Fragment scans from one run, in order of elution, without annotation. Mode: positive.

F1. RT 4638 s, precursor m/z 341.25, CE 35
mz  Relative intensity
325.24  100
307.28  4

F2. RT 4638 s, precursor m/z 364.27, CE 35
mz  Relative intensity
346.25  100
355.17  26
332.94  18
328.95  17
347.19  16
318.12  16
320.45  14
170.06  13
336.46  11
153.07  11
306.58  10
204.93  10
163.96  10
327.82  9
355.82  9
293.54  8
304.41  7
166.91  7

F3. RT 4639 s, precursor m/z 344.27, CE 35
mz  Relative intensity
326.20  100
327.09  5
308.12  5
298.27  3

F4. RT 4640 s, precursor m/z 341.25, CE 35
mz  Relative intensity
325.22  100
307.15  3

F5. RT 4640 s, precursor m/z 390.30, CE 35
mz  Relative intensity
341.25  100
359.05  14
372.92  6
372.05  5
354.94  4

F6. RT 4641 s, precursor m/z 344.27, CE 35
mz  Relative intensity
326.20  100
308.29  5
298.23  4
327.20  4

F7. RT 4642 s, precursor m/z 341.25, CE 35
mz  Relative intensity
325.20  100
307.18  4

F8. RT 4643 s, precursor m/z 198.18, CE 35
mz  Relative intensity
96.94  100
82.90  88
106.96  58
120.90  52
68.90  46
92.90  42
94.96  39
110.88  38
80.85  34
99.87  33
113.97  31
124.71  27
66.90  27
128.01  22
78.84  22
85.89  20
180.17  20
71.82  18

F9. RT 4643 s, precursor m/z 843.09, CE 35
mz  Relative intensity
796.70  100
800.89  90
839.82  74
807.02  60
628.95  49
538.32  43
824.04  40
562.73  35
439.76  31
403.45  26
805.04  25
596.32  24
346.40  23
780.61  22
810.95  22
454.97  21
563.56  19
668.22  19

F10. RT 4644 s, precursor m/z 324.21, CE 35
mz  Relative intensity
268.11  100
211.96  4

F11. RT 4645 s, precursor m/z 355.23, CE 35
mz  Relative intensity
337.25  100
313.92  59
331.59  7
267.01  7
319.23  3

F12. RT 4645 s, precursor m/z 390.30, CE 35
mz  Relative intensity
341.21  100
359.18  12
372.26  5
354.75  3

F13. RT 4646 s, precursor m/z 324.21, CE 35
mz  Relative intensity
268.13  100
212.07  4

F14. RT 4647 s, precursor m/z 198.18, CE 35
mz  Relative intensity
82.92  100
96.94  88
110.90  59
120.97  54
106.97  51
80.87  49
68.94  45
94.85  44
113.98  35
92.95  30
100.00  26
128.11  23
78.98  22
180.15  20
85.84  20
156.19  18
71.93  16
163.10  16

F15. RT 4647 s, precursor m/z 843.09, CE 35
mz  Relative intensity
811.24  100
824.57  72
443.33  61
797.91  56
800.83  51
372.00  48
694.57  47
647.57  39
806.42  35
745.09  29
753.30  29
412.92  27
833.70  19
690.73  19
813.80  18
707.39  16
411.00  15
836.95  13

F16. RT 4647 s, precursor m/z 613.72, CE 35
mz  Relative intensity
595.34  100
566.97  28
415.29  24
455.09  21
360.16  20
221.01  19
393.27  19
596.32  16
461.07  16
305.15  16
473.37  16
397.24  15
319.16  15
307.35  14
581.66  12
591.80  12
309.01  12
306.31  10

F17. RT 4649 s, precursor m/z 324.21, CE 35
mz  Relative intensity
268.11  100
212.00  4

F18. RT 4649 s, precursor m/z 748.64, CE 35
mz  Relative intensity
730.02  100
748.56  97
726.93  77
702.17  70
731.01  60
661.43  59
635.07  51
739.00  40
555.48  38
522.40  37
616.14  36
329.08  35
467.94  33
351.21  31
558.45  29
413.46  28
688.64  27
712.39  25

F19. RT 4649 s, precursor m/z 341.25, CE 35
mz  Relative intensity
324.21  100
306.26  4
162.05  3
323.22  3
245.97  3

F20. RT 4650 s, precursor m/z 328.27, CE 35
mz  Relative intensity
310.18  100
282.23  12
250.13  8
311.13  8
250.84  4
213.99  4
292.30  3
297.14  3

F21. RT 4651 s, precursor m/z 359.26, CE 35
mz  Relative intensity
341.27  100
251.25  14
265.19  5
323.30  4
350.63  3

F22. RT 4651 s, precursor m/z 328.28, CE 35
mz  Relative intensity
310.18  100
311.15  14
282.27  10
250.24  7
228.02  5
214.03  5
292.29  4
251.01  4
212.99  3

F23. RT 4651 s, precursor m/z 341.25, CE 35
mz  Relative intensity
324.19  100
248.21  5
306.00  3

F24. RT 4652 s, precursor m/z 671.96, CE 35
mz  Relative intensity
653.34  100
671.62  35
648.65  33
639.71  29
264.88  29
654.51  26
397.22  24
626.25  21
634.94  21
641.62  20
454.66  18
539.32  18
411.26  17
519.17  16
473.28  15
233.45  13
483.94  13
354.00  12

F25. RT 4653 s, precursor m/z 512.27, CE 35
mz  Relative intensity
495.07  100
278.94  60
494.10  47
449.42  42
453.38  29
238.80  28
459.37  28
372.14  27
485.02  24
466.08  24
355.07  24
181.15  23
463.42  23
402.95  22
467.49  22
481.06  17
229.87  17
340.11  16

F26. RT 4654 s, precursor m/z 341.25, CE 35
mz  Relative intensity
324.18  100
248.29  6
306.28  5
146.91  3

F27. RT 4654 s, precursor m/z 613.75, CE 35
mz  Relative intensity
307.33  100
595.12  72
595.76  56
455.05  35
572.16  35
306.40  25
341.10  25
424.26  22
451.38  20
483.32  20
371.31  19
473.73  18
581.94  18
349.33  18
220.92  17
567.65  15
556.32  14
577.19  13

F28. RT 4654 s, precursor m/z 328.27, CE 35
mz  Relative intensity
310.15  100
282.23  15
311.20  10
250.21  7
213.95  5
251.88  4
292.28  4
297.18  4
155.96  3
300.11  3
129.91  3

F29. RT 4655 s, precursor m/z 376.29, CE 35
mz  Relative intensity
359.02  100
341.27  48
358.11  48
305.31  15
308.41  12
347.87  10
319.20  10
327.27  7
248.29  7
330.06  6
345.29  6
227.05  6
320.11  5
367.27  5
116.61  5
334.41  5
292.07  4
267.35  4

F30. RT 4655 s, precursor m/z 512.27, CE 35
mz  Relative intensity
494.34  100
495.42  94
467.22  66
452.05  62
445.12  44
437.42  41
459.32  39
470.95  35
468.01  34
400.92  29
287.02  27
388.81  23
371.15  22
248.85  20
474.20  20
185.00  20
354.29  19
480.06  18

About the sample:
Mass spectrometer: LTQ-FT (Thermo Fisher Scientific)
This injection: blank or medium control
Dataset: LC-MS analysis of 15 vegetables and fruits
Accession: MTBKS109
